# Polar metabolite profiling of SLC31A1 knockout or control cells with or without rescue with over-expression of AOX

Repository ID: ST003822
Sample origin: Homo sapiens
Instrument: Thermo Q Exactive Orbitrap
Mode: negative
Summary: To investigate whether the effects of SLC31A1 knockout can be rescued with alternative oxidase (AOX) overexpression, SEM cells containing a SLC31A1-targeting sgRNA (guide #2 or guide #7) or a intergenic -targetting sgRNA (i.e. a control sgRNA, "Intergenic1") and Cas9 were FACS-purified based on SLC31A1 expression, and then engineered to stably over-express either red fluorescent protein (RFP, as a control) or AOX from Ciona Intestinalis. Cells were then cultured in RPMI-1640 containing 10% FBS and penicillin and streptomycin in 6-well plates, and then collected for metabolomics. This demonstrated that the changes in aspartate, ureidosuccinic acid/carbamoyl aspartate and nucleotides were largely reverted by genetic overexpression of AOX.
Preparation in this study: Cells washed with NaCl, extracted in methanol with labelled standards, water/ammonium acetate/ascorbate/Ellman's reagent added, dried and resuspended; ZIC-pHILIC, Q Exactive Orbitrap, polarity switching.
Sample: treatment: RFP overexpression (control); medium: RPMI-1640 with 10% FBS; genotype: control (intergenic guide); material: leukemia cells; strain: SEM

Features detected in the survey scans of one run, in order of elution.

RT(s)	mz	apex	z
488	408.060	1.2e5	-
488	394.067	1.1e5	-
488	294.056	1.0e5	-
488	489.089	1.0e5	-
488	312.050	9.0e4	-
488	316.067	8.8e4	-
489	382.064	1.6e5	-
489	365.073	1.3e5	-
490	144.967	1.4e6	-
490	140.983	5.4e5	-
490	285.026	3.8e5	-
490	149.046	2.9e5	-
490	362.054	2.7e5	-
490	86.025	2.4e5	-
490	318.065	1.9e5	-
490	366.074	1.5e5	-
490	319.067	1.5e5	-
490	381.031	1.4e5	-
490	437.105	1.3e5	-
490	309.083	1.2e5	-
490	459.058	1.2e5	-
490	245.078	1.1e5	-
490	374.054	9.2e4	-
490	468.100	8.7e4	-
490	290.100	8.6e4	-
491	362.041	9.3e5	-
491	235.046	7.1e5	-
491	373.078	7.1e5	-
491	334.059	6.4e5	-
491	320.063	2.8e5	-
491	116.035	2.4e5	-
491	331.029	2.4e5	-
491	267.072	2.3e5	-
491	249.042	2.2e5	-
491	144.002	2.2e5	-
491	333.063	2.0e5	-
491	305.033	1.9e5	-
491	134.046	1.7e5	-
491	292.087	1.5e5	-
491	497.024	1.4e5	-
491	333.028	1.2e5	-
491	437.076	9.3e4	-
491	274.001	9.2e4	-
491	389.053	9.2e4	-
491	506.981	8.0e4	-
491	359.043	7.8e4	-
491	325.078	7.7e4	-
491	246.034	7.1e4	-
492	323.043	9.1e5	1
492	305.052	1.1e6	-
492	112.986	7.0e5	-
492	351.038	6.2e5	1
492	201.041	5.4e5	-
492	381.050	2.2e5	-
492	222.992	2.1e5	-
492	248.078	2.1e5	-
492	363.094	1.9e5	-
492	229.035	1.8e5	-
492	321.083	1.6e5	-
492	136.040	1.5e5	-
492	162.969	1.4e5	-
492	515.089	1.4e5	-
492	230.067	1.4e5	-
492	393.068	1.4e5	-
492	367.089	1.3e5	-
492	349.022	1.3e5	-
492	407.063	1.3e5	-
492	418.996	1.2e5	-
492	377.053	1.1e5	-
492	304.068	1.1e5	-
492	357.031	1.1e5	-
492	409.044	1.0e5	-
492	397.080	1.0e5	-
492	326.073	9.2e4	-
492	297.047	8.9e4	-
492	114.056	8.6e4	-
492	258.985	8.3e4	-
492	315.017	8.0e4	-
492	320.031	7.8e4	-
492	487.096	7.5e4	-
492	264.061	7.4e4	-
492	546.959	6.7e4	1
492	301.068	6.5e4	-
494	139.985	1.4e6	-
494	145.063	7.1e5	-
494	253.057	3.5e5	-
494	325.042	2.3e5	-
494	423.079	1.7e5	-
494	374.081	1.5e5	-
494	467.084	1.5e5	-
494	405.086	1.2e5	-
494	246.023	1.1e5	-
494	255.015	1.0e5	-
494	495.080	1.0e5	-
494	350.055	9.6e4	-
494	303.050	9.5e4	-
494	157.051	8.8e4	-
494	199.025	8.5e4	-
494	259.985	8.5e4	-
494	433.083	8.2e4	-
494	453.090	7.7e4	-
494	431.065	7.5e4	-
494	332.031	7.0e4	-
494	397.008	6.9e4	-
494	396.027	6.6e4	-
495	145.027	2.9e5	-
495	250.065	8.8e4	-
495	334.090	7.3e4	-
497	169.014	8.9e5	-
497	135.072	2.9e5	-
497	120.999	2.1e5	-
497	375.076	1.2e5	-
497	477.069	1.1e5	-
497	379.979	9.6e4	-
497	279.037	8.3e4	-
497	494.084	7.2e4	-
497	359.024	7.0e4	-
498	178.992	3.6e5	-
498	201.052	2.8e5	-
498	123.009	2.6e5	-
498	350.042	1.7e5	-
498	276.073	1.5e5	-
498	361.041	1.4e5	-
498	213.041	1.4e5	-
498	199.991	1.2e5	-
498	421.080	1.2e5	-
498	363.056	8.3e4	-
498	381.031	7.6e4	-
498	229.997	7.1e4	-
498	247.027	6.8e4	-
498	459.099	6.7e4	-
500	151.004	4.7e5	-
500	179.020	3.2e5	-
500	327.058	3.0e5	1
500	324.066	2.5e5	-
500	264.073	2.3e5	-
500	145.024	2.3e5	-
500	153.031	2.0e5	-
500	183.030	1.9e5	-
500	116.983	1.6e5	-
500	372.023	1.4e5	-
500	222.992	1.4e5	-
500	173.046	1.3e5	-
500	239.004	1.1e5	-
500	242.176	1.1e5	-
500	349.040	1.1e5	-
500	142.051	1.0e5	-
500	356.056	9.4e4	-
500	200.020	8.5e4	-
501	331.068	6.8e5	-
501	257.982	3.4e5	-
501	351.075	1.7e5	-
502	133.014	1.9e5	-
502	219.176	1.7e5	-
502	221.067	1.4e5	-
502	335.027	8.6e4	-
503	371.020	1.0e6	-
503	237.062	7.7e5	-
503	308.099	1.9e5	-
503	143.035	1.6e5	-
503	293.069	1.5e5	-
503	593.101	1.5e5	-
503	162.041	1.4e5	-
503	274.057	1.3e5	-
503	126.020	1.2e5	-
503	280.029	1.0e5	-
503	380.065	8.5e4	-
503	354.058	7.9e4	-
503	350.079	7.2e4	-
503	269.030	6.9e4	-
503	275.077	6.9e4	-
505	91.022	3.6e5	-
505	125.024	3.6e5	-
505	287.041	2.8e5	-
505	129.056	2.4e5	-
505	228.000	2.3e5	-
505	111.020	1.3e5	-
505	200.998	1.2e5	-
505	82.030	1.2e5	-
505	154.088	9.6e4	-
505	294.084	9.2e4	-
505	114.056	8.9e4	-
505	171.067	8.4e4	-
505	245.078	8.3e4	-
505	252.034	7.9e4	-
505	403.089	7.6e4	-
505	441.107	7.1e4	-
506	231.062	3.8e5	-
506	164.983	3.1e5	-
506	255.992	2.5e5	-
506	74.025	2.4e5	-
506	155.035	2.2e5	-
506	215.056	1.9e5	-
506	395.046	1.6e5	-
506	212.003	1.5e5	-
506	136.040	1.4e5	-
506	402.014	1.3e5	-
506	211.002	1.1e5	-
506	262.057	1.1e5	-
506	229.997	9.7e4	-
